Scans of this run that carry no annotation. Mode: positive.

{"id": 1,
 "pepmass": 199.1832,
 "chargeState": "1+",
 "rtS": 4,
 "m_z": [81.0711,83.0870,85.0661,93.0712,93.0941,95.0504,95.0863,97.1024,99.0816,100.0772,111.1184,114.0565,121.1024,126.9737,140.9523,163.1505,169.0512,199.1810],
 "intensity": [12,25,9,7,5,8,16,6,8,62,27,28,8,10,7,7,7,100]}

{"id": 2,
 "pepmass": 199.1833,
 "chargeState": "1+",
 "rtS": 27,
 "m_z": [81.0711,83.0866,85.0661,93.0711,95.0867,97.0664,97.1022,100.0763,107.0866,111.1183,113.0975,114.0564,121.8370,122.9413,156.0398,169.0515,181.0882,199.1808],
 "intensity": [9,19,5,6,18,8,9,54,6,33,4,22,5,4,4,6,6,100]}

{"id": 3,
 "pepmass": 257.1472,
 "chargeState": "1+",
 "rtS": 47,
 "m_z": [140.0682,141.0728,194.9452,197.8905,213.8873,215.9039,217.9621,234.9557,253.8849,257.1473],
 "intensity": [100,5,3,11,3,7,3,7,11,10]}

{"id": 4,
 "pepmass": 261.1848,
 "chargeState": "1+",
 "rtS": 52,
 "m_z": [76.0339,77.9753,84.9610,149.0247,205.1245,237.9085,238.8987,239.1946,255.9214,261.1844],
 "intensity": [3,4,8,17,10,40,5,4,7,100]}

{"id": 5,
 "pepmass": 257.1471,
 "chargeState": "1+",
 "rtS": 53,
 "m_z": [84.9607,140.0682,141.0729,194.9456,197.8911,200.9210,213.8882,215.9047,217.9613,234.9334,234.9558,253.8813],
 "intensity": [2,100,5,3,14,2,3,12,5,2,13,17]}

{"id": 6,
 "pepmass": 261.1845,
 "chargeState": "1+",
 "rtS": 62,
 "m_z": [76.0911,79.8957,84.9607,149.0252,237.9084,238.8975,238.9326,255.9222,261.1848],
 "intensity": [4,4,5,7,31,5,4,5,100]}

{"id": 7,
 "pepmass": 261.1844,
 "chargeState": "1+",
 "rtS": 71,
 "m_z": [84.9607,85.1207,133.1038,149.0244,205.1248,218.1808,237.9091,261.1841],
 "intensity": [5,3,4,8,9,3,31,100]}

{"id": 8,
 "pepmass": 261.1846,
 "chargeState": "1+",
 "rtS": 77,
 "m_z": [84.9608,99.0818,131.9763,142.0742,149.0250,167.8628,205.1234,229.0008,237.9117,238.8961,261.1847],
 "intensity": [9,5,5,5,30,6,9,5,31,6,100]}

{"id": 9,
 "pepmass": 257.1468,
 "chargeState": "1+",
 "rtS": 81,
 "m_z": [140.0682,141.0729,194.9455,197.8924,200.9203,215.9035,217.9622,228.9161,234.9554,253.8837,257.1481],
 "intensity": [100,6,4,3,2,3,6,2,12,9,11]}

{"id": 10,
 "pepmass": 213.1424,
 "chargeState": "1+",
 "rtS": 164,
 "m_z": [83.0227,84.9608,88.0721,88.0771,91.0555,95.0869,109.1027,121.1030,129.0495,131.0284,136.9725,145.0448,148.9784,149.9403,176.9408,195.1022,195.1341,213.1451],
 "intensity": [4,14,2,19,19,5,3,4,19,6,3,24,3,23,12,3,15,100]}

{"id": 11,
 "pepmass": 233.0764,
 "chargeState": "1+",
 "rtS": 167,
 "m_z": [88.0226,89.8898,99.9883,113.9650,117.9265,117.9978,118.0875,131.9761,161.0321,188.9268,188.9703,193.1333,193.9326,206.9802,211.9432,211.9866,233.0762],
 "intensity": [8,3,21,7,4,30,7,4,4,5,5,6,19,8,16,5,100]}

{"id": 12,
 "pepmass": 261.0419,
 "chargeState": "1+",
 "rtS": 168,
 "m_z": [84.9609,88.8772,90.9774,149.0250,157.0178,175.0276,193.0385,198.0436,205.1239,216.0563,237.9119,238.1644,258.8857],
 "intensity": [7,4,12,26,11,100,51,38,7,8,22,4,4]}

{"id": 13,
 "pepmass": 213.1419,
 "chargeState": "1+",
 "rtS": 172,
 "m_z": [84.9607,88.0763,88.1132,91.0554,91.9916,95.0872,113.9648,129.0481,131.9307,138.9089,145.0426,149.9403,158.9286,176.9399,195.1343,197.1126,213.1417],
 "intensity": [9,19,2,5,2,3,3,17,6,2,23,16,2,6,14,9,100]}

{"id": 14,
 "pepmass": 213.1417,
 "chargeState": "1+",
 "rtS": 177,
 "m_z": [83.0228,84.9562,84.9611,88.0770,91.0553,107.0866,121.1029,129.0481,131.0286,131.9309,145.0428,148.9792,149.9406,176.9401,179.1029,181.8357,195.1344,196.1363,197.0966,197.1132,204.9375,213.1417],
 "intensity": [3,2,8,11,2,2,2,16,3,3,26,2,13,7,2,2,13,3,2,9,2,100]}

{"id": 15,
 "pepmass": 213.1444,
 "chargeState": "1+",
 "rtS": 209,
 "m_z": [83.0227,83.0866,84.9610,88.0763,91.0553,111.0824,113.9650,121.1022,131.9313,149.1335,149.9404,176.9407,195.1398,213.1478],
 "intensity": [9,9,29,45,26,5,6,7,11,6,56,27,7,100]}

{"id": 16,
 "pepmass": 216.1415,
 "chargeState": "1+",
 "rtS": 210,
 "m_z": [81.0709,84.9607,92.0537,97.1026,110.9429,111.0818,121.1025,128.9517,151.9390,157.0258,163.1502,176.1479,176.9739,181.1600,194.9461,212.9541,216.1412],
 "intensity": [3,3,7,4,3,4,4,4,7,43,13,7,3,5,29,5,100]}

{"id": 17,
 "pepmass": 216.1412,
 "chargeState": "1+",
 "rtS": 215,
 "m_z": [80.9488,92.0537,95.0868,123.0819,129.0565,130.0328,135.1183,151.9395,153.1291,157.0259,176.1492,176.9732,194.9426,212.9541,216.1413],
 "intensity": [3,5,4,3,3,3,12,5,16,24,12,3,25,4,100]}

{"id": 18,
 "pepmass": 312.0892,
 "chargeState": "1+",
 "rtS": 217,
 "m_z": [84.9607,148.0879,192.9136,215.0402,218.8699,220.9084,230.1415,238.9202,248.9005,253.0539,266.9109,271.0677,289.0737,290.0817,307.0881,308.9052],
 "intensity": [6,6,22,17,4,14,6,5,30,12,38,20,100,15,8,5]}

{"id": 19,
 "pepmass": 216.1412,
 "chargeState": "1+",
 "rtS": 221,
 "m_z": [80.9489,92.0539,95.0867,111.0455,130.0332,135.1177,153.1292,157.0258,166.9464,176.1473,180.9125,184.9589,194.9428,205.0624,212.9534,216.1414],
 "intensity": [8,12,4,3,3,9,5,29,3,16,2,3,22,2,5,100]}

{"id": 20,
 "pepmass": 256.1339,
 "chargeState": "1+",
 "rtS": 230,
 "m_z": [84.9609,95.0866,140.0682,141.0723,142.1239,159.1508,170.1329,176.9398,204.9347,222.9464,232.9317,250.9417,256.1339],
 "intensity": [4,3,100,3,9,3,2,3,3,2,11,10,24]}

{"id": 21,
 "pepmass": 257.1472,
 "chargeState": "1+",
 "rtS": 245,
 "m_z": [84.9609,140.0682,141.0726,194.1923,240.1963,257.1470],
 "intensity": [3,100,4,3,19,6]}

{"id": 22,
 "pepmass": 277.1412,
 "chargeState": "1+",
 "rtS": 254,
 "m_z": [80.9489,90.9779,149.0234,158.9232,167.0353,183.9148,213.9229,218.1476,219.0604,231.9362,235.1713],
 "intensity": [16,16,100,4,6,8,41,4,8,10,8]}

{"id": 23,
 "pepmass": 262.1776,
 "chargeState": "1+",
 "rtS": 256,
 "m_z": [90.9772,91.0472,116.0534,149.0249,245.1564],
 "intensity": [100,10,13,14,14]}

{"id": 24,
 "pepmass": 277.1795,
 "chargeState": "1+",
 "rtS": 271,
 "m_z": [80.9448,80.9492,90.9777,95.0870,124.9676,149.0253,179.1080,213.9226,226.1261,235.1694,236.1760,253.8847],
 "intensity": [4,21,6,7,4,100,7,54,5,77,17,5]}

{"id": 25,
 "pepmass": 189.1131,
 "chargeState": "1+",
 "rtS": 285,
 "m_z": [105.9645,107.0620,108.0654,115.9713,116.9666,121.9669,137.9880,138.9872,139.9822,144.9629,145.9714,148.0887,149.0254,149.0922,149.9548,154.9704,165.9861,166.9837,167.9537,167.9648,167.9794,189.1163],
 "intensity": [44,42,3,3,30,5,4,3,50,3,3,47,28,3,13,3,12,27,3,19,100,84]}

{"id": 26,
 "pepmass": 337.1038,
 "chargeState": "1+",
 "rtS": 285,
 "m_z": [82.9041,149.0724,240.8612,296.1533,308.9673,337.1039],
 "intensity": [4,21,5,8,5,100]}

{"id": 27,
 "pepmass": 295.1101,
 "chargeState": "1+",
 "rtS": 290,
 "m_z": [81.0710,90.9487,90.9771,101.0244,113.9648,149.0249,158.9658,165.0381,213.1158,221.1197,229.0553,232.9308,249.0780,250.0850,250.9392,254.0875,254.1425,267.0925,268.8926,272.0944,273.1009,274.0972],
 "intensity": [3,4,54,4,7,5,20,5,4,12,12,17,52,13,12,19,4,5,4,100,19,7]}

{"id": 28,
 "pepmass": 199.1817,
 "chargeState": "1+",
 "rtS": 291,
 "m_z": [83.0868,88.9690,90.9489,100.0772,106.9934,107.9507,111.1184,117.9604,125.0027,125.9611,128.9509,131.9758,135.9454,146.9613,153.9560,155.9767,158.0052,158.9636,176.0157,176.9718,177.9569,199.1837],
 "intensity": [6,16,6,24,7,11,6,5,15,13,100,9,35,85,28,12,7,44,6,22,12,31]}

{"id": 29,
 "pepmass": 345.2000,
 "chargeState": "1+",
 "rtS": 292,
 "m_z": [80.9491,90.9778,101.0610,111.0455,129.0556,163.1495,345.2032],
 "intensity": [5,7,6,19,4,4,100]}

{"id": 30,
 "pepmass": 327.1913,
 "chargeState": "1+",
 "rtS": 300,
 "m_z": [77.0063,83.8729,95.0170,95.0866,98.9857,108.9700,109.1028,201.0214,208.8854,213.9870,226.8956,236.8794,254.8913,264.8729,282.8879,327.1928],
 "intensity": [2,3,4,3,5,3,2,3,3,2,6,5,10,17,13,100]}

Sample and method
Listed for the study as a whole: Homo sapiens, environmental samples
Acquired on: Orbitrap (Q-Exactive)
Preparation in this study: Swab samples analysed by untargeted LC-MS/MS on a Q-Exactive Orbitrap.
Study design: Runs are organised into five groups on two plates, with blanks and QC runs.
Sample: material: swab
